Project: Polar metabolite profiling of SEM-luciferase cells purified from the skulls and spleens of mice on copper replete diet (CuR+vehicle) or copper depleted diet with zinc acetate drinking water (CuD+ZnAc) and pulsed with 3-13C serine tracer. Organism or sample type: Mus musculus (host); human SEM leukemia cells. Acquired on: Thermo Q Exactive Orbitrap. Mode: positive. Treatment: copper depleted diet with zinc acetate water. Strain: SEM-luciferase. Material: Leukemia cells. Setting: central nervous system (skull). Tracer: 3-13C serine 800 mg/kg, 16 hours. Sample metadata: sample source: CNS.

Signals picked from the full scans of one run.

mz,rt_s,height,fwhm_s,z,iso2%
306.082,735,4.1e5,11,-,-
328.061,735,2.7e5,11,-,-
367.032,735,7.7e4,20,-,-
486.034,735,7.7e4,11,-,-
519.227,735,6.7e4,14,-,-
407.021,736,5.5e5,16,1,-
429.264,736,2.9e5,182,-,-
480.069,736,1.8e5,16,-,-
457.295,736,1.8e5,101,-,-
621.536,736,1.6e5,12,-,-
266.959,736,1.4e5,61,-,-
621.285,736,1.4e5,20,-,-
415.251,736,9.0e4,106,-,-
330.250,736,8.3e4,55,-,-
185.164,736,7.5e4,95,-,-
207.122,736,6.3e4,38,-,-
621.409,737,2.4e5,61,-,-
432.255,737,8.6e4,247,-,-
284.187,737,7.2e4,49,-,-
165.113,737,6.9e4,16,-,-
710.331,739,2.4e5,57,-,-
404.003,739,1.1e5,20,-,-
324.045,739,9.9e4,32,-,-
506.224,739,8.4e4,197,-,-
512.383,739,7.5e4,94,-,-
382.323,739,7.5e4,116,-,-
156.174,739,7.4e4,220,-,-
416.326,739,6.7e4,55,-,-
369.231,740,2.1e5,23,-,-
429.363,740,9.7e4,121,-,-
118.081,740,9.0e4,21,-,-
185.128,740,7.3e4,19,-,-
114.127,740,6.4e4,18,-,-
209.043,740,6.3e4,29,-,-
736.510,740,6.2e4,6,-,-
184.107,741,1.6e5,96,-,-
73.076,741,7.5e4,28,-,-
709.484,742,8.9e4,23,-,-
535.973,742,8.8e4,22,-,-
148.096,742,6.8e4,40,-,-
204.085,742,6.2e4,8,-,-
118.090,743,9.7e4,90,-,-
358.351,743,6.7e4,88,-,-
287.243,744,8.5e4,205,-,-
183.964,746,6.3e4,25,-,-
424.079,747,1.7e5,13,-,-
119.085,747,1.6e5,8,-,-
380.318,747,6.6e4,22,-,-
162.091,747,6.3e4,18,-,-
993.685,748,9.9e4,11,-,-
584.104,748,6.7e4,21,-,-
439.357,748,6.4e4,11,-,-
118.081,750,1.0e5,14,-,-
712.187,750,8.9e4,14,-,-
282.123,750,7.8e4,54,-,-
203.006,750,7.3e4,85,-,-
461.181,750,7.3e4,20,-,-
136.075,750,6.5e4,15,-,-
409.037,753,7.4e4,8,-,-
368.079,753,7.2e4,36,-,-
154.122,753,7.2e4,36,-,-
144.174,753,6.8e4,181,-,-
427.063,753,6.1e4,7,-,-
440.918,754,7.0e4,35,-,-
446.069,755,2.0e5,14,-,-
357.233,755,9.8e4,27,-,-
828.226,756,6.4e4,9,-,-
191.138,757,2.7e5,20,-,-
162.961,757,6.4e4,12,-,-
115.086,760,3.4e5,26,-,-
386.074,760,1.4e5,14,-,-
709.615,760,7.9e4,18,-,-
210.074,760,7.7e4,64,-,-
356.263,760,6.2e4,53,-,-
428.059,761,2.3e5,36,-,-
118.081,761,9.1e4,15,-,-
709.485,761,6.4e4,9,-,-
162.008,762,1.5e5,140,-,-
363.039,762,8.5e4,14,-,-
70.065,762,8.3e4,83,-,-
137.070,763,9.3e4,80,-,-
208.131,763,6.2e4,21,-,-
250.032,764,9.1e4,18,-,-
752.483,766,7.9e4,209,-,-
470.085,766,7.4e4,39,-,-
404.987,767,1.2e5,13,-,-
598.034,767,1.2e5,14,-,-
213.214,767,7.9e4,177,-,-
161.164,767,7.2e4,128,-,-
119.085,768,1.7e5,14,-,-
188.211,768,9.0e4,236,-,-
347.056,768,8.4e4,11,-,-
120.090,768,7.6e4,192,-,-
617.915,768,7.5e4,8,-,-
142.141,768,7.5e4,113,-,-
228.119,768,7.2e4,68,-,-
208.095,768,6.3e4,26,-,-
100.075,768,6.1e4,28,-,-
240.239,769,9.5e4,233,-,-
546.935,770,1.9e5,16,-,-
189.134,770,1.3e5,25,-,-
547.933,770,1.2e5,21,-,-
565.943,770,1.1e5,13,-,-
240.191,770,6.6e4,81,-,-
605.972,770,6.4e4,12,-,-
312.264,771,9.0e4,199,-,-
523.964,774,7.1e5,15,1,-
545.932,774,6.9e5,15,-,-
563.944,774,6.1e5,15,1,-
586.960,774,4.7e5,15,1,17
331.016,774,2.4e5,15,-,-
604.970,774,2.1e5,14,-,-
562.960,774,2.0e5,14,-,-
119.085,774,1.8e5,8,-,-
392.985,774,1.4e5,18,-,-
382.111,774,1.3e5,189,-,-
567.915,774,1.2e5,20,-,-
585.926,774,7.7e4,13,-,-
519.227,774,6.2e4,52,-,-
371.003,775,4.7e5,16,1,-
444.006,775,1.1e5,22,-,-
307.065,775,1.1e5,13,-,-
386.977,775,6.5e4,9,-,-
225.193,775,6.5e4,11,-,-
283.181,775,6.1e4,25,-,-
152.056,776,8.5e4,36,-,-
424.342,776,8.1e4,300,-,-
166.070,776,6.5e4,12,-,-
828.226,777,7.6e4,14,-,-
155.081,778,6.9e4,31,-,-
162.091,778,6.2e4,36,-,-
156.028,778,6.1e4,36,-,-
364.049,780,1.6e5,23,-,-
828.394,780,7.1e4,9,-,-
171.076,780,7.1e4,76,-,-
165.113,780,6.5e4,31,-,-
208.059,781,6.7e4,36,-,-
119.085,782,1.6e5,11,-,-
192.138,782,7.6e4,48,-,-
477.339,782,7.6e4,164,-,-
709.483,782,6.8e4,14,-,-
161.128,785,3.3e5,22,-,-
142.158,785,7.9e4,256,-,-
172.981,785,7.6e4,20,-,-
118.081,787,1.1e5,33,-,-
350.289,787,6.5e4,20,-,-
455.055,788,8.6e4,12,-,-
136.075,788,6.6e4,60,-,-
368.079,788,6.6e4,115,-,-
361.021,789,6.9e4,9,-,-
238.176,789,6.3e4,26,-,-
144.101,789,6.3e4,65,-,-
154.122,790,6.9e4,6,-,-
440.917,790,6.4e4,34,-,-
464.345,790,6.2e4,14,-,-
238.085,791,6.4e4,19,-,-
193.143,791,6.1e4,27,-,-
356.263,794,6.7e4,18,-,-
234.978,795,1.0e5,24,-,-
119.085,796,1.8e5,13,-,-
220.130,796,7.3e4,21,-,-
164.929,796,6.6e4,32,-,-
282.123,796,6.5e4,18,-,-
266.165,797,6.2e4,38,-,-
114.127,797,6.1e4,32,-,-
338.058,800,7.5e4,12,-,-
179.034,801,1.7e5,124,-,-
173.136,801,6.8e4,54,-,-
165.113,802,6.8e4,132,-,-
163.075,802,6.1e4,40,-,-
117.113,804,1.3e5,168,-,-
118.082,804,9.3e4,15,-,-
181.033,804,7.8e4,58,-,-
212.126,804,6.4e4,16,-,-
119.085,807,1.8e5,16,-,-
129.065,807,7.3e4,134,-,-
463.045,807,7.1e4,20,-,-
347.056,808,9.5e4,9,-,-
118.081,808,9.5e4,27,-,-
175.180,808,6.2e4,8,-,-
459.048,808,6.2e4,29,-,-
254.102,809,9.2e4,194,-,-
446.069,809,6.7e4,18,-,-
121.028,809,6.4e4,78,-,-
208.095,809,6.1e4,35,-,-
439.356,809,6.1e4,6,-,-
164.006,810,8.3e4,96,-,-
458.297,813,6.8e4,7,-,-
415.251,814,7.5e4,16,-,-
156.028,814,7.2e4,51,-,-
276.062,815,3.3e5,13,-,-
419.059,815,2.0e5,65,-,-
388.003,815,1.3e5,14,-,-
476.277,815,6.4e4,152,-,-
360.016,816,7.1e5,12,1,-
665.094,816,3.1e5,7,-,-
286.046,816,2.6e5,11,-,-
246.175,816,2.2e5,20,-,-
212.053,816,2.2e5,13,-,-
258.053,816,2.0e5,11,-,-
380.111,816,1.0e5,14,-,-
152.033,816,8.8e4,108,-,-
240.046,816,7.8e4,11,-,-
381.995,816,7.0e4,7,-,-
238.139,816,6.3e4,22,-,-
366.022,817,4.1e5,14,-,-
194.044,817,2.9e5,13,-,-
385.053,817,1.5e5,12,-,-
463.978,817,1.4e5,12,-,-
407.032,817,1.3e5,12,-,-
734.949,817,8.7e4,28,-,-
88.021,817,7.1e4,138,-,-
162.054,817,6.4e4,59,-,-
282.123,817,6.3e4,71,-,-
166.049,818,6.7e4,13,-,-
779.305,820,9.5e4,8,-,-
779.852,821,8.0e4,14,-,-
779.487,822,2.0e5,9,-,-
779.761,822,1.4e5,34,-,-
189.178,822,9.2e4,125,-,-
481.053,822,7.8e4,21,-,-
149.117,823,8.2e4,171,-,-
129.102,825,1.4e5,28,-,-
208.059,827,6.0e4,32,-,-
154.123,828,1.9e5,24,-,-
90.094,830,8.8e4,26,-,-
84.080,831,2.3e5,25,-,-
191.076,831,1.5e5,20,-,-
177.108,831,6.3e4,12,-,-
714.610,833,2.8e5,22,-,-
714.526,833,2.5e5,38,-,-
779.578,833,1.4e5,29,-,-
169.094,833,1.2e5,18,-,-
136.100,833,8.3e4,18,-,-
191.102,833,7.7e4,13,-,-
199.090,833,7.2e4,20,-,-
397.376,833,6.4e4,22,-,-
156.990,833,6.3e4,14,-,-
714.694,834,3.3e5,18,-,-
714.359,834,7.8e4,14,-,-
714.777,835,2.6e5,33,-,-
118.082,835,7.1e4,14,-,-
714.944,836,1.5e5,22,-,-
118.081,836,8.8e4,49,-,-
119.085,838,1.9e5,39,-,-
779.306,838,8.5e4,12,-,-
828.058,838,6.3e4,8,-,-
366.048,840,4.7e5,18,-,-
371.003,840,1.4e5,19,-,-
439.357,840,6.8e4,41,-,-
461.181,840,6.3e4,19,-,-
349.024,841,9.5e4,22,-,-
779.852,841,9.4e4,14,-,-
600.965,841,7.2e4,16,-,-
186.943,841,6.7e4,8,-,-
118.082,842,7.8e4,18,-,-
367.051,843,6.2e4,16,-,-
281.020,843,6.1e4,16,-,-
157.169,844,2.4e5,180,-,-
184.096,844,6.6e4,25,-,-
715.028,847,9.4e4,9,-,-
153.065,847,7.3e4,130,-,-
163.075,847,6.5e4,32,-,-
126.066,847,6.1e4,16,-,-
714.860,848,1.6e5,47,-,-
710.188,848,8.9e4,22,-,-
144.101,848,6.1e4,18,-,-
714.443,849,1.4e5,14,-,-
560.075,849,8.5e4,23,-,-
162.091,850,6.9e4,11,-,-
269.099,850,6.0e4,16,-,-
236.160,851,6.6e4,22,-,-
124.043,853,9.0e4,236,-,-
244.018,854,6.3e4,95,-,-
185.117,855,1.3e5,8,-,-
714.945,855,1.1e5,18,-,-
175.110,856,7.3e4,14,-,-
85.076,858,7.4e4,215,-,-
225.193,858,6.5e4,28,-,-
212.126,858,6.2e4,20,-,-
187.131,860,1.2e5,20,-,-
130.097,860,7.5e4,16,-,-
202.143,860,6.3e4,24,-,-
138.105,862,2.0e5,26,-,-
158.092,862,1.2e5,25,-,-
440.918,862,6.9e4,138,-,-
229.113,862,6.7e4,15,-,-
171.076,862,6.2e4,26,-,-
184.129,863,3.7e5,21,-,-
207.107,863,1.7e5,20,-,-
167.103,863,1.6e5,22,-,-
428.011,863,9.0e4,19,-,-
197.100,863,8.8e4,22,-,-
228.118,863,7.6e4,19,-,-
176.116,864,1.9e5,20,-,-
119.085,864,1.9e5,19,-,-
122.084,864,1.3e5,22,-,-
185.118,865,1.7e5,20,-,-
709.901,865,1.4e5,31,-,-
185.137,868,6.8e4,15,-,-
189.195,869,6.3e4,29,-,-
709.759,870,8.8e4,35,-,-
126.066,870,6.4e4,14,-,-
137.070,871,6.6e4,27,-,-
236.160,871,6.3e4,18,-,-
285.196,871,6.1e4,20,-,-
723.480,872,7.8e4,38,-,-
468.360,876,8.7e4,272,-,-
101.071,883,3.8e5,117,-,-
229.175,883,6.3e4,14,-,-
189.134,884,4.0e5,25,-,-
118.081,884,9.7e4,29,-,-
343.243,889,6.6e4,44,-,-
238.175,894,6.8e4,93,-,-
236.160,894,6.2e4,21,-,-
119.085,904,2.1e5,42,-,-
120.101,904,8.3e4,210,-,-
224.976,904,6.1e4,75,-,-
156.990,905,6.4e4,14,-,-
162.054,908,6.1e4,22,-,-
710.188,913,1.0e5,16,-,-
236.123,913,6.4e4,16,-,-
269.099,913,6.0e4,15,-,-
114.127,914,6.4e4,38,-,-
456.912,916,2.2e5,19,-,-
434.931,916,9.9e4,19,-,-
475.941,916,7.2e4,13,-,-
142.141,916,6.3e4,21,-,-
119.085,917,2.5e5,24,-,-
429.976,917,1.9e5,19,-,-
333.286,917,6.7e4,8,-,-
554.872,918,6.6e4,13,-,-
156.029,918,6.1e4,58,-,-
413.984,921,6.7e4,15,-,-
162.054,924,6.1e4,24,-,-
208.131,927,7.3e4,271,-,-
147.076,927,7.2e4,87,-,-
614.450,927,6.0e4,14,-,-
384.291,928,6.0e4,20,-,-
242.134,930,7.0e4,12,-,-
214.105,930,6.5e4,22,-,-
307.256,930,6.4e4,18,-,-
207.122,930,6.3e4,15,-,-
123.116,934,6.9e4,48,-,-
101.115,934,6.9e4,80,-,-
173.132,934,6.8e4,14,-,-
245.216,934,6.6e4,9,-,-
461.181,935,8.3e4,154,-,-
297.231,935,6.8e4,90,-,-
236.124,935,6.5e4,22,-,-
472.311,935,6.2e4,6,-,-
165.113,935,6.2e4,31,-,-
202.143,936,7.2e4,117,-,-
88.021,937,6.6e4,52,-,-
144.101,938,7.3e4,179,-,-
216.120,940,6.5e4,20,-,-
282.270,940,6.4e4,12,-,-
191.142,940,6.3e4,12,-,-
212.126,942,8.6e4,153,-,-
710.330,942,6.3e4,7,-,-
144.174,942,6.0e4,19,-,-
828.227,943,8.4e4,12,-,-
172.115,943,7.5e4,136,-,-
172.140,943,7.4e4,213,-,-
714.611,943,7.3e4,21,-,-
256.257,943,6.4e4,62,-,-
165.086,944,6.2e5,7,-,-
120.090,944,6.3e4,14,-,-
137.070,945,7.3e4,47,-,-
227.125,945,6.6e4,12,-,-
675.643,945,6.5e4,11,-,-
384.291,948,7.5e4,9,-,-
236.160,948,7.4e4,120,-,-
413.984,948,7.4e4,38,-,-
202.107,948,6.7e4,52,-,-
224.161,948,6.4e4,16,-,-
196.169,948,6.2e4,15,-,-
278.202,948,6.1e4,14,-,-
431.359,949,4.5e5,88,1,-
324.203,949,4.0e5,82,-,-
330.250,949,1.3e5,81,-,-
340.196,949,1.0e5,89,-,-
337.315,949,8.8e4,150,-,-
370.313,949,8.5e4,150,-,-
228.119,949,8.3e4,152,-,-
89.071,949,8.2e4,122,-,-
143.081,949,7.7e4,115,-,-
165.127,949,6.7e4,11,-,-
145.133,949,6.5e4,35,-,-
752.484,949,6.5e4,28,-,-
245.216,949,6.3e4,11,-,-
344.191,949,6.2e4,11,-,-
415.367,950,1.1e5,93,-,-
100.086,950,9.5e4,99,-,-
225.193,950,7.3e4,48,-,-
300.205,950,6.4e4,22,-,-
710.188,951,1.1e5,20,-,-
156.174,951,7.3e4,9,-,-
281.165,951,6.5e4,66,-,-
226.141,953,7.3e4,69,-,-
